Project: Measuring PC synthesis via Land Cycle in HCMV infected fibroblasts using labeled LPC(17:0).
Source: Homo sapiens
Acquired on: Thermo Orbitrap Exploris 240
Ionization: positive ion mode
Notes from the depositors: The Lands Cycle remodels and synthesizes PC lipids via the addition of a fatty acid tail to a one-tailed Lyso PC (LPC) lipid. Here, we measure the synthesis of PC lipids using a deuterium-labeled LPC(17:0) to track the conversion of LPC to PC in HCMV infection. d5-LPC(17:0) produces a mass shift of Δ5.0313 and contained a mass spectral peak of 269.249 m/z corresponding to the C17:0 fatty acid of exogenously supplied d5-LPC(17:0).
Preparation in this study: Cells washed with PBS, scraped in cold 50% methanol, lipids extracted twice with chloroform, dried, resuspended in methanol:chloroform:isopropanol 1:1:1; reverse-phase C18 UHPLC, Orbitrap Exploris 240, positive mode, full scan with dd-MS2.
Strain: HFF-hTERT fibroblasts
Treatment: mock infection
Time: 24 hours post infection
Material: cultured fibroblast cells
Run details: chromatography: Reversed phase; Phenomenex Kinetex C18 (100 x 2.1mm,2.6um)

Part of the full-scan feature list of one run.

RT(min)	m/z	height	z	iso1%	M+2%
5.01	540.4468	2.0e5	1	27	-
5.01	324.3260	1.8e5	1	25	-
5.01	700.4575	1.7e5	1	48	-
5.01	584.4729	1.7e5	1	29	-
5.01	428.3733	1.4e5	-	-	-
5.01	758.5550	1.2e5	1	49	-
5.01	654.4337	9.5e4	-	-	-
5.01	257.2607	8.4e4	-	-	-
5.01	271.2056	6.6e4	-	-	-
5.01	698.4364	5.5e4	-	-	-
5.02	532.3396	2.6e5	1	41	-
5.02	554.3214	1.7e5	-	-	-
5.02	723.5408	7.6e4	2	50	-
5.03	738.4251	4.7e5	1	44	-
5.03	374.3628	1.9e5	-	-	-
5.03	659.2868	1.8e5	1	37	-
5.03	391.3207	1.3e5	1	32	-
5.03	576.3032	9.6e4	-	-	-
5.03	678.4335	5.5e4	-	-	-
5.03	862.6445	5.2e4	-	-	-
5.05	278.2453	4.2e5	1	22	-
5.05	674.4385	2.0e5	1	48	-
5.05	511.5195	1.7e5	1	36	-
5.05	574.3865	1.6e5	1	32	-
5.05	427.3892	1.5e5	1	33	-
5.05	694.4648	1.1e5	1	34	-
5.05	724.4093	1.1e5	-	-	-
5.05	818.6190	6.8e4	-	-	-
5.05	668.4492	6.6e4	-	-	-
5.05	1140.8178	5.1e4	-	-	-
5.05	372.3472	4.9e4	-	-	-
5.06	774.5926	1.0e5	1	53	-
5.06	570.9128	1.0e5	-	-	-
5.06	496.4206	9.7e4	-	-	-
5.06	551.3707	9.2e4	-	-	-
5.06	696.3780	6.5e4	-	-	-
5.06	688.4541	5.1e4	-	-	-
5.07	622.4075	2.4e5	1	46	-
5.07	397.3312	2.2e5	-	-	-
5.07	500.3945	1.3e5	-	-	-
